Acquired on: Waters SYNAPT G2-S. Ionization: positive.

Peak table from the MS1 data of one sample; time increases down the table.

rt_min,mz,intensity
2.51,266.135,3.9e2
2.51,179.070,3.6e2
2.52,191.117,7.3e2
2.52,469.072,4.7e2
2.52,261.123,3.7e2
2.52,174.090,3.4e2
2.54,355.047,1.7e3
2.54,175.122,1.5e3
2.54,186.111,1.1e3
2.54,134.096,7.4e2
2.54,298.113,6.9e2
2.54,200.091,6.6e2
2.54,139.057,5.6e2
2.54,391.017,4.7e2
2.54,233.128,4.3e2
2.54,133.031,4.3e2
2.54,549.060,3.7e2
2.54,203.014,3.6e2
2.56,297.143,1.6e3
2.56,197.006,1.2e3
2.56,192.101,1.1e3
2.56,152.070,9.1e2
2.56,513.090,8.8e2
2.56,219.112,8.6e2
2.56,178.088,5.8e2
2.56,160.041,5.5e2
2.56,151.086,5.4e2
2.56,140.107,5.1e2
2.56,378.146,3.9e2
2.57,126.021,1.7e3
2.57,762.214,1.2e3
2.57,237.123,1.2e3
2.57,650.206,8.5e2
2.57,135.055,8.0e2
2.57,339.075,7.1e2
2.57,177.054,6.6e2
2.57,101.059,4.2e2
2.57,146.096,3.9e2
2.57,149.095,3.9e2
2.57,210.185,3.8e2
2.59,181.033,1.6e3
2.59,251.138,1.2e3
2.59,180.065,1.1e3
2.59,113.023,6.1e2
2.59,145.028,4.7e2
2.59,259.104,4.7e2
2.59,184.096,4.3e2
2.59,671.135,4.1e2
2.59,137.059,4.0e2
2.59,655.162,3.9e2
2.61,492.162,1.4e3
2.61,152.056,8.9e2
2.61,148.112,8.3e2
2.61,165.057,6.1e2
2.61,283.127,5.8e2
2.61,183.067,4.8e2
2.61,255.131,3.5e2
2.63,377.143,1.5e3
2.63,317.094,1.3e3
2.63,808.248,5.9e2
2.63,163.122,4.6e2
2.63,109.065,3.4e2
2.64,105.033,1.7e3
2.64,387.123,9.0e2
2.64,252.158,5.8e2
2.64,177.127,4.1e2
2.66,270.169,8.9e2
2.66,116.045,8.5e2
2.66,160.075,5.9e2
2.69,836.239,9.0e2
2.69,206.044,4.9e2
2.69,137.107,3.5e2
2.72,229.081,3.8e2
2.74,181.035,6.7e2
2.76,442.056,9.2e2
2.76,389.054,5.5e2
2.77,450.045,8.1e2
2.77,503.047,7.9e2
2.77,233.090,6.5e2
2.77,395.045,5.9e2
2.77,717.059,3.8e2
2.79,170.081,1.6e3
2.79,713.062,1.3e3
2.79,336.051,1.2e3
2.79,609.053,6.7e2
2.79,495.061,6.5e2
2.79,135.055,5.8e2
2.79,762.225,5.2e2
2.79,120.044,4.4e2
2.79,287.043,4.0e2
2.79,794.563,3.6e2
2.81,126.066,8.1e2
2.81,608.054,7.6e2
2.81,177.043,6.1e2
2.81,179.040,5.8e2
2.81,418.552,4.2e2
2.81,312.545,4.0e2
2.83,554.055,9.4e2
2.83,342.042,8.0e2
2.83,473.551,6.8e2
2.83,550.059,5.7e2
2.83,470.555,5.3e2
2.83,419.549,3.5e2
2.83,310.549,3.5e2
2.84,606.058,1.2e3
2.84,553.054,9.6e2
2.84,471.553,8.5e2
2.84,551.057,7.3e2
2.84,819.068,6.7e2
2.84,447.047,5.9e2
2.84,189.086,5.6e2
2.84,603.061,4.8e2
2.84,449.106,4.0e2
2.84,610.050,3.5e2
2.86,607.057,1.3e3
2.86,552.057,1.2e3
2.86,391.052,1.1e3
2.86,445.052,1.1e3
2.86,711.065,1.0e3
2.86,393.048,9.5e2
2.86,146.059,7.8e2
2.86,821.065,6.1e2
2.86,151.095,5.1e2
2.86,603.068,4.3e2
2.86,160.042,3.6e2
2.88,237.148,1.3e3
2.88,835.246,5.7e2
2.88,238.153,5.0e2
2.88,716.057,4.5e2
2.88,149.025,4.0e2
2.88,175.071,3.8e2
2.89,604.061,8.0e2
2.89,556.051,4.3e2
2.91,605.059,1.5e3
2.91,447.052,7.2e2
2.91,285.046,5.3e2
2.91,817.070,3.6e2
2.93,712.064,9.2e2
2.95,181.085,1.4e3
2.95,472.553,7.8e2
2.96,124.039,4.2e2
2.96,660.059,3.8e2
2.99,147.059,4.1e2
2.99,181.133,3.7e2
3.01,552.059,6.9e2
3.01,283.049,4.5e2
3.08,146.060,1.2e3
3.08,203.051,1.1e3
3.08,178.053,8.4e2
3.08,149.095,5.5e2
3.08,170.117,3.9e2
3.08,146.080,3.8e2
3.08,241.271,3.7e2
3.08,178.086,3.6e2
3.09,225.109,1.5e3
3.09,297.143,1.4e3
3.09,172.097,9.3e2
3.09,219.112,8.2e2
3.09,226.107,7.8e2
3.09,182.047,7.2e2
3.09,135.080,6.8e2
3.09,203.109,6.6e2
3.09,212.090,6.5e2
3.09,240.122,6.3e2
3.09,255.132,5.6e2
3.09,125.095,5.6e2
3.09,200.035,5.1e2
3.09,119.049,5.0e2
3.09,202.106,4.7e2
3.09,223.106,4.6e2
3.09,326.377,4.6e2
3.09,107.086,4.4e2
3.09,200.128,4.4e2
3.09,128.070,4.4e2
3.09,141.066,4.4e2
3.09,240.232,4.3e2
3.09,427.171,4.2e2
3.09,186.076,4.1e2
3.09,126.091,3.8e2
3.09,130.049,3.8e2
3.09,296.158,3.7e2
3.09,158.096,3.7e2
3.09,234.122,3.7e2
3.09,253.116,3.6e2
3.11,181.096,9.3e2
3.11,455.165,7.8e2
3.11,169.133,6.2e2
3.11,238.105,6.0e2
3.11,182.081,5.1e2
3.11,398.252,3.9e2
3.11,457.087,3.8e2
3.11,162.091,3.7e2
3.11,205.097,3.7e2
3.11,259.165,3.6e2
3.11,209.153,3.6e2
3.13,310.164,1.6e3
3.13,306.130,6.9e2
3.13,194.153,3.9e2
3.13,184.027,3.6e2
3.15,316.210,1.7e3
